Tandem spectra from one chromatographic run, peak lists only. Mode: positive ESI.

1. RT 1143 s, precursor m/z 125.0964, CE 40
Product m/z: 108.044,125.096
norm. int.: 50,100

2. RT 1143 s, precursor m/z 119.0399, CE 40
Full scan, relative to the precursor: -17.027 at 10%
Product m/z: 56.059,60.077,91.054
norm. int.: 10,15,100

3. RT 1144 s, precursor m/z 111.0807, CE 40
Product m/z: 55.019,55.055,69.070,70.065,83.049,83.060,111.081
norm. int.: 23,47,48,30,16,29,100

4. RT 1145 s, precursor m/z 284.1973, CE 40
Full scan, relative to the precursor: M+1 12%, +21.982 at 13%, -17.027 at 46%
Product m/z: 57.070,194.136,207.174,214.977,239.139,242.917
norm. int.: 67,70,51,54,100,73

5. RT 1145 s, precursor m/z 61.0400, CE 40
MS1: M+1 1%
Product m/z: 56.954,61.040
norm. int.: 1,100

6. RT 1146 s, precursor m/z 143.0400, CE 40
Product m/z: 92.082,97.102,103.803,106.663,123.304
norm. int.: 91,93,100,90,96

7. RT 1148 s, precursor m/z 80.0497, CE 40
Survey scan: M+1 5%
Product m/z: 53.039,80.050
norm. int.: 2,100

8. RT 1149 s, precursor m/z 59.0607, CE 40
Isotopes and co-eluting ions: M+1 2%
Product m/z: 54.247,59.061
norm. int.: 1,100

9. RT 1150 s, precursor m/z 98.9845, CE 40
Product m/z: 71.050,81.045,82.065,98.985
norm. int.: 2,2,2,100

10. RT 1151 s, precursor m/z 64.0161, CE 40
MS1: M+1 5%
Product m/z: 50.030,51.642,55.939,57.151,57.529,58.313,59.732,60.487,61.098,62.349
norm. int.: 91,89,88,87,89,99,94,95,90,100

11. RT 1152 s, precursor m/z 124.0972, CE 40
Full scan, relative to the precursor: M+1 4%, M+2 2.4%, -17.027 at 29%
Product m/z: 79.045,87.001
norm. int.: 89,100

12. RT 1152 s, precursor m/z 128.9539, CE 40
Product m/z: 62.982,128.954
norm. int.: 20,100

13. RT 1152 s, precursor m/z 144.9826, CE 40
Product m/z: 57.699,121.967,122.106
norm. int.: 33,100,31

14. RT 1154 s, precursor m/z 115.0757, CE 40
Product m/z: 69.070,70.065,70.073,72.081,73.065,74.938,80.058
norm. int.: 100,26,53,41,26,45,64

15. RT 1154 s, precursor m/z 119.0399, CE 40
Product m/z: 66.322,73.896,78.272,91.055,92.730
norm. int.: 7,7,9,100,7

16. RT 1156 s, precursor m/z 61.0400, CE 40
Product m/z: 51.783,61.040
norm. int.: 1,100

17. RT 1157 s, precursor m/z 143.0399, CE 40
Product m/z: 52.057,71.086,128.062
norm. int.: 67,62,100

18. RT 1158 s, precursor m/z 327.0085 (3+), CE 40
Product m/z: 95.049,98.984,152.062,153.070,174.993,215.026,233.037,251.001,251.047,257.166
norm. int.: 7,100,15,19,22,10,25,11,16,8

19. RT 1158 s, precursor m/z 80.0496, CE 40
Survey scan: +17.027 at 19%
Product m/z: 53.039,80.050
norm. int.: 2,100

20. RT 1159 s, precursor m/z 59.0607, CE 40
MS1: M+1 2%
Product m/z: 51.110,59.061
norm. int.: 1,100

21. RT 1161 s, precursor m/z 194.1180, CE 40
Product m/z: 59.049,71.073,72.081,98.984,123.011,135.044,147.081,158.961,176.972,194.115
norm. int.: 5,16,100,10,45,7,18,30,52,20

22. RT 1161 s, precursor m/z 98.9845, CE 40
Product m/z: 57.034,59.005,81.045,98.984
norm. int.: 2,2,2,100

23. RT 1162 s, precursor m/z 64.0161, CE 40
Product m/z: 55.880,58.705,59.845
norm. int.: 87,100,93

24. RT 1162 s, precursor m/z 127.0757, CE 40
Product m/z: 54.846,81.070,127.074
norm. int.: 51,55,100

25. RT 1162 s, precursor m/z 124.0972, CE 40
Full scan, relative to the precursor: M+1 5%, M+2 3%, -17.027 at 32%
Product m/z: 63.061,77.997
norm. int.: 100,91

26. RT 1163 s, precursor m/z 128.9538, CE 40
Product m/z: 62.982,69.070,111.056,128.954
norm. int.: 25,9,6,100

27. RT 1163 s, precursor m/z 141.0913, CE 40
Product m/z: 51.743,52.153,65.812,79.365,89.671,97.372,112.087,128.269
norm. int.: 86,77,81,76,81,76,100,90

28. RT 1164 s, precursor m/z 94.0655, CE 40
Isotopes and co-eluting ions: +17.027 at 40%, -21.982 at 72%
Product m/z: 54.116,54.793,59.271,60.853,71.030,94.065
norm. int.: 2,2,2,2,3,100

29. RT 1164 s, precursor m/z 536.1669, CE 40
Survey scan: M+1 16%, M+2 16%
Product m/z: 73.047,91.058,149.045,167.056,281.053,283.031,299.062,344.976,415.037,503.109
norm. int.: 51,32,41,54,16,20,100,27,21,24

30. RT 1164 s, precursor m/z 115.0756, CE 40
Product m/z: 69.070,70.065,70.073,80.058,95.089,97.065,97.084,98.060,98.067
norm. int.: 100,43,54,89,32,56,82,81,28

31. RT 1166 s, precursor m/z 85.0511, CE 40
Product m/z: 67.017,68.025,85.051
norm. int.: 12,84,100

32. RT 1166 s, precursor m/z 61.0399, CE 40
Product m/z: 61.040
norm. int.: 100

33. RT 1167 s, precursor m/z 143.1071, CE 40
Product m/z: 50.549,54.683,59.050,69.398,107.832,117.314
norm. int.: 85,89,80,78,90,100

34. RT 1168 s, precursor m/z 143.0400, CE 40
Product m/z: 51.438,54.586,67.952
norm. int.: 90,100,96

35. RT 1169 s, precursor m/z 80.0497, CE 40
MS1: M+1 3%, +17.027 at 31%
Product m/z: 53.039,80.050
norm. int.: 1,100

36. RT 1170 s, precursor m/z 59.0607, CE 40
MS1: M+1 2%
Product m/z: 59.050,59.061
norm. int.: 17,100

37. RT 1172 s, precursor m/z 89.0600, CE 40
Product m/z: 71.069,72.045,72.081
norm. int.: 49,100,12

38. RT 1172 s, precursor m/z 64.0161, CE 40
Product m/z: 52.954,55.546
norm. int.: 99,100

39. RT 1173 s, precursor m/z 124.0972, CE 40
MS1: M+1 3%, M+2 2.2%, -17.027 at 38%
Product m/z: 124.040,124.076,124.087,124.111
norm. int.: 41,52,100,22

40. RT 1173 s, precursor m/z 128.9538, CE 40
Product m/z: 52.906,62.982,69.070,128.954
norm. int.: 8,19,17,100

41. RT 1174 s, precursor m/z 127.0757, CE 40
Product m/z: 81.070,127.075
norm. int.: 100,62

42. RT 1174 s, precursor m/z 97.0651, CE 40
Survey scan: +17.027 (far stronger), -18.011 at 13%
Product m/z: 56.931,69.045,70.066,97.065
norm. int.: 11,16,13,100

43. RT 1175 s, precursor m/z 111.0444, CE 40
Product m/z: 55.055,69.070,70.040,70.065,83.061,93.070,111.044
norm. int.: 19,32,11,25,26,10,100

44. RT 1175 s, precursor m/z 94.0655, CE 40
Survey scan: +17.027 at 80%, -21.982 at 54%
Product m/z: 53.156,54.209,65.519,72.849,94.065
norm. int.: 2,2,2,2,100

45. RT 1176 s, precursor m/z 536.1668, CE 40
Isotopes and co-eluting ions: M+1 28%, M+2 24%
Product m/z: 73.047,91.058,149.045,167.056,281.052,283.029,299.062,344.977,415.036,503.107
norm. int.: 37,28,32,33,14,15,100,17,13,15

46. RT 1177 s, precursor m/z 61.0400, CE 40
Product m/z: 57.983,59.039,59.086,61.040
norm. int.: 1,1,1,100

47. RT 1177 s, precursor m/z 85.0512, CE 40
Product m/z: 67.017,67.055,68.025,68.050,85.051
norm. int.: 16,12,91,9,100

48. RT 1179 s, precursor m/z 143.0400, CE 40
Product m/z: 68.857,69.659,81.222,90.379,97.101,106.618
norm. int.: 82,81,72,67,100,73

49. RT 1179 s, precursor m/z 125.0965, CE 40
Product m/z: 75.907,125.097
norm. int.: 44,100

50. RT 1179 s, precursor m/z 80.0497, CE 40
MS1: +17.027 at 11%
Product m/z: 53.039,75.024,80.050
norm. int.: 2,1,100

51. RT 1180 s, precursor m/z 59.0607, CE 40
Product m/z: 59.049,59.061
norm. int.: 28,100

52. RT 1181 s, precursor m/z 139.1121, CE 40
Product m/z: 67.987,111.056
norm. int.: 80,100

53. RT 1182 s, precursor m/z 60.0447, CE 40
Product m/z: 60.045,60.056,60.081
norm. int.: 100,88,39

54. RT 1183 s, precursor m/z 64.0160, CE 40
Product m/z: 51.148,53.563,54.484,54.645,54.737,56.335,58.545,60.851,61.211,61.396
norm. int.: 67,63,63,64,68,72,100,64,65,87

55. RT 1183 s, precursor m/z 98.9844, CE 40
Product m/z: 69.049,74.942,81.045,81.070,98.984
norm. int.: 2,2,4,4,100

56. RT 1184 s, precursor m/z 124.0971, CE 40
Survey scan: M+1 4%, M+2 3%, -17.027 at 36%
Product m/z: 75.817
norm. int.: 100

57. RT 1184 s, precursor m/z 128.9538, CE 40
Product m/z: 62.982,69.070,128.954
norm. int.: 19,11,100

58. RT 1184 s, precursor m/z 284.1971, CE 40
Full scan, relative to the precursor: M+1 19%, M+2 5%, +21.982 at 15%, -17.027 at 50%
Product m/z: 57.070,107.086,117.115,124.998,159.967,193.136,239.139,278.948
norm. int.: 72,65,45,46,49,56,100,65

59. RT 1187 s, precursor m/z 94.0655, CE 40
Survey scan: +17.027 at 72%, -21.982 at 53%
Product m/z: 57.379,65.177,81.546,94.065
norm. int.: 2,3,2,100

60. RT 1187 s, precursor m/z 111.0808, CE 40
Product m/z: 55.055,69.070,70.065,83.061,93.070,111.081
norm. int.: 65,48,58,86,29,100

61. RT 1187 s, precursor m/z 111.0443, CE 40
Product m/z: 55.055,69.070,70.040,70.065,83.049,83.061,91.055,93.070,111.045
norm. int.: 29,28,12,17,10,31,10,17,100

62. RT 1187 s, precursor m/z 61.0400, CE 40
Product m/z: 61.040
norm. int.: 100

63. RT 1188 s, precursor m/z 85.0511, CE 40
Product m/z: 67.017,68.025,85.051
norm. int.: 14,75,100

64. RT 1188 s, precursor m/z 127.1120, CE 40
Product m/z: 81.070
norm. int.: 100

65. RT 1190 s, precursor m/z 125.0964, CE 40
Product m/z: 125.061,125.071,125.096,125.108
norm. int.: 42,95,63,100

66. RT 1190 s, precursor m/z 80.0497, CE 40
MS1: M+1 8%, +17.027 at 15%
Product m/z: 53.039,80.050
norm. int.: 2,100

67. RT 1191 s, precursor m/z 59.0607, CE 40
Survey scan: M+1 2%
Product m/z: 59.050,59.061
norm. int.: 34,100

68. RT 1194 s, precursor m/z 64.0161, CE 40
Product m/z: 52.275
norm. int.: 100

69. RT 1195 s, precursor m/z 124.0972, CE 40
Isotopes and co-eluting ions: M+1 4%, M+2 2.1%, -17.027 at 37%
Product m/z: 71.924
norm. int.: 100

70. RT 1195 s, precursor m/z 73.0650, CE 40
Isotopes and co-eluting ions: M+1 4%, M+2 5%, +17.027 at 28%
Product m/z: 55.055,73.065
norm. int.: 8,100

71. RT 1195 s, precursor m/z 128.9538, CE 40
Product m/z: 62.982,69.070,83.086,128.954
norm. int.: 15,18,14,100

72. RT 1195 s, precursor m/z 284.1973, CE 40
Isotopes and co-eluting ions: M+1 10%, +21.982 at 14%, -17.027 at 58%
Product m/z: 57.070,89.060,123.127,180.134,194.139,207.176,238.235,239.141,265.881,278.948
norm. int.: 64,65,40,38,40,51,39,100,38,83

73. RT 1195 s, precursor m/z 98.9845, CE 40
Product m/z: 82.972,98.984
norm. int.: 3,100

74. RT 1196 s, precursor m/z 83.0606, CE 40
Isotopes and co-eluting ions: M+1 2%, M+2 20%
Product m/z: 55.055,83.061
norm. int.: 20,100

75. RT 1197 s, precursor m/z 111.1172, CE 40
Product m/z: 55.055,69.070,70.065,83.060,84.938,93.070
norm. int.: 73,84,94,100,30,29

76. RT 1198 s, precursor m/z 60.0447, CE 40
Product m/z: 60.045,60.056,60.081
norm. int.: 100,45,31

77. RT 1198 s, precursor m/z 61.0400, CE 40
Product m/z: 61.040
norm. int.: 100

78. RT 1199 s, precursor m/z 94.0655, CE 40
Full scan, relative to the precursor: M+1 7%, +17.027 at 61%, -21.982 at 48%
Product m/z: 60.178,61.754,70.308,92.043,94.065
norm. int.: 2,2,2,2,100

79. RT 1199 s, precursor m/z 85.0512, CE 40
Product m/z: 50.981,51.068,67.017,68.025,85.051
norm. int.: 8,7,18,91,100

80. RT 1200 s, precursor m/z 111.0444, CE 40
Product m/z: 55.055,69.070,70.065,83.060,111.044
norm. int.: 19,33,26,44,100

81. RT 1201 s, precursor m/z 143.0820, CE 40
Product m/z: 50.731,56.700,143.082
norm. int.: 11,11,100

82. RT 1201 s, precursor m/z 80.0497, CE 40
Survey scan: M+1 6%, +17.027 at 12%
Product m/z: 53.039,64.998,80.050
norm. int.: 1,1,100

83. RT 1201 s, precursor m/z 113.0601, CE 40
Product m/z: 70.065,96.081,113.060
norm. int.: 71,100,76

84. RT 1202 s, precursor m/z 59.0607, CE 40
Product m/z: 59.049,59.061
norm. int.: 31,100

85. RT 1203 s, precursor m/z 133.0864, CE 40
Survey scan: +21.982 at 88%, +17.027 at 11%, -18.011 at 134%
Product m/z: 96.856,105.070
norm. int.: 32,100

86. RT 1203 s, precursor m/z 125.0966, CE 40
Product m/z: 101.898,125.097
norm. int.: 45,100

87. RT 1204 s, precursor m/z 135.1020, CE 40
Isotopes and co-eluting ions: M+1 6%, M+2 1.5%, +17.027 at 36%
Product m/z: 73.065
norm. int.: 100

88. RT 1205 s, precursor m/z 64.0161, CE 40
Product m/z: 52.597
norm. int.: 100

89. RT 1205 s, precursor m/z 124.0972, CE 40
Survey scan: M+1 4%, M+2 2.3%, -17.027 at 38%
Product m/z: 71.882
norm. int.: 100

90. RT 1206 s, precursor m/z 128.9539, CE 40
Product m/z: 62.982,90.884,91.087,102.113,128.954
norm. int.: 22,8,9,9,100

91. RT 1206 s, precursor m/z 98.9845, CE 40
Product m/z: 63.031,98.984
norm. int.: 2,100

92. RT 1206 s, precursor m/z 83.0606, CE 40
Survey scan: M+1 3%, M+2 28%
Product m/z: 55.055,69.054,83.061
norm. int.: 16,3,100

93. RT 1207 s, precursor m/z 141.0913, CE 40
Product m/z: 95.086,112.088,137.829
norm. int.: 70,100,59

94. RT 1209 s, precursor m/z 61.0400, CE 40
Product m/z: 54.819,61.040
norm. int.: 1,100

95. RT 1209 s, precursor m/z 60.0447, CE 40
Product m/z: 53.143,60.045
norm. int.: 4,100

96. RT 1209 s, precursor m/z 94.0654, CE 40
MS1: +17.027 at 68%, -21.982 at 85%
Product m/z: 65.668,78.380,83.768,94.065
norm. int.: 2,3,2,100

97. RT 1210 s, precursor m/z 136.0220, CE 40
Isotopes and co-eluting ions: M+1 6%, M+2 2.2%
Product m/z: 109.011,136.022
norm. int.: 7,100

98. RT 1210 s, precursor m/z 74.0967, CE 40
Product m/z: 56.050,74.097
norm. int.: 5,100

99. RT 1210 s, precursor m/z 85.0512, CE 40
Product m/z: 67.017,67.054,68.025,85.051
norm. int.: 18,8,71,100

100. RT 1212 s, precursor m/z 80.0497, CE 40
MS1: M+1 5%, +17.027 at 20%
Product m/z: 53.039,55.037,80.050
norm. int.: 1,1,100

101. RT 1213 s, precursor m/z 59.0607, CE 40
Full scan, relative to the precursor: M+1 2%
Product m/z: 51.884,59.061
norm. int.: 2,100

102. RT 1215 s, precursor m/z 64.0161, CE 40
Product m/z: 51.014,51.790
norm. int.: 100,100

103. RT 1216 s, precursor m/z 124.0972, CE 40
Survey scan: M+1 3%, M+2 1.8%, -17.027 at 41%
Product m/z: 86.923,112.040
norm. int.: 92,100

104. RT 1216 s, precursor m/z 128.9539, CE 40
Product m/z: 62.982,69.070,128.954
norm. int.: 12,13,100

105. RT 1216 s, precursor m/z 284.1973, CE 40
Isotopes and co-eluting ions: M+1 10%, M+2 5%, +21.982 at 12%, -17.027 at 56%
Product m/z: 57.070,60.081,83.068,89.060,102.092,180.956,239.141,278.948
norm. int.: 68,43,44,100,41,45,98,81

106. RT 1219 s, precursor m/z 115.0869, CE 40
Product m/z: 55.055,69.070,72.081,80.058,97.084,98.060,115.087
norm. int.: 28,47,55,58,32,95,100

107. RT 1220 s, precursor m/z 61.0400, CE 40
Product m/z: 57.445,58.654,61.040
norm. int.: 1,1,100

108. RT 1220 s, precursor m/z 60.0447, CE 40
Product m/z: 56.865,60.045
norm. int.: 4,100

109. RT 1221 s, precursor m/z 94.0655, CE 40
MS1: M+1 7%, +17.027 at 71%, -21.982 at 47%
Product m/z: 54.898,60.956,77.796,94.065
norm. int.: 2,2,3,100

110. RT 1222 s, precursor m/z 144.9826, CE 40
Product m/z: 52.394,72.226,99.692,121.966,133.794
norm. int.: 30,36,36,100,40

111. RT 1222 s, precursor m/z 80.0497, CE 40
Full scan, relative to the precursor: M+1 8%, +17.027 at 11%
Product m/z: 53.039,80.050
norm. int.: 1,100

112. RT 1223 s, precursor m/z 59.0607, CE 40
Product m/z: 51.778,56.113,59.061
norm. int.: 2,2,100

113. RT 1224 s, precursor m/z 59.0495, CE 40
Product m/z: 56.374,59.050
norm. int.: 6,100

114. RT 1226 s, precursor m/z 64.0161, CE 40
Product m/z: 51.224,52.404,54.378,56.369,57.368,58.059,59.429,61.094,61.108,62.208
norm. int.: 89,86,90,92,93,82,83,100,86,91

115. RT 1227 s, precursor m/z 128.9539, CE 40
Product m/z: 62.982,128.954
norm. int.: 14,100

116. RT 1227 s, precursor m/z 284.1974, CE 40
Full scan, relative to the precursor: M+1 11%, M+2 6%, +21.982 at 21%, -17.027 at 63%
Product m/z: 57.070,60.081,64.985,89.060,192.800,239.139,278.945
norm. int.: 67,91,36,83,39,76,100

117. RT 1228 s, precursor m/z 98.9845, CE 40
Product m/z: 71.049,98.984
norm. int.: 4,100

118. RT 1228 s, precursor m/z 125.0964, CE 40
Product m/z: 125.061,125.071,125.097,125.108
norm. int.: 42,100,42,56

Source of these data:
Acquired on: Thermo Q Exactive HF-X Orbitrap
Study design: Mice were infected intraperitoneally with Escherichia coli and serum was collected 48 hours later to study changes in microbial metabolites. Infected mice are compared with uninfected controls by non-targeted metabolomics.
This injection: run type: pooled QC; method: positive ion data-dependent MS/MS; chromatography: HILIC; SeQuant ZIC- pHILIC (150 x 2.1mm,5um); material: Blood (serum)
Dataset: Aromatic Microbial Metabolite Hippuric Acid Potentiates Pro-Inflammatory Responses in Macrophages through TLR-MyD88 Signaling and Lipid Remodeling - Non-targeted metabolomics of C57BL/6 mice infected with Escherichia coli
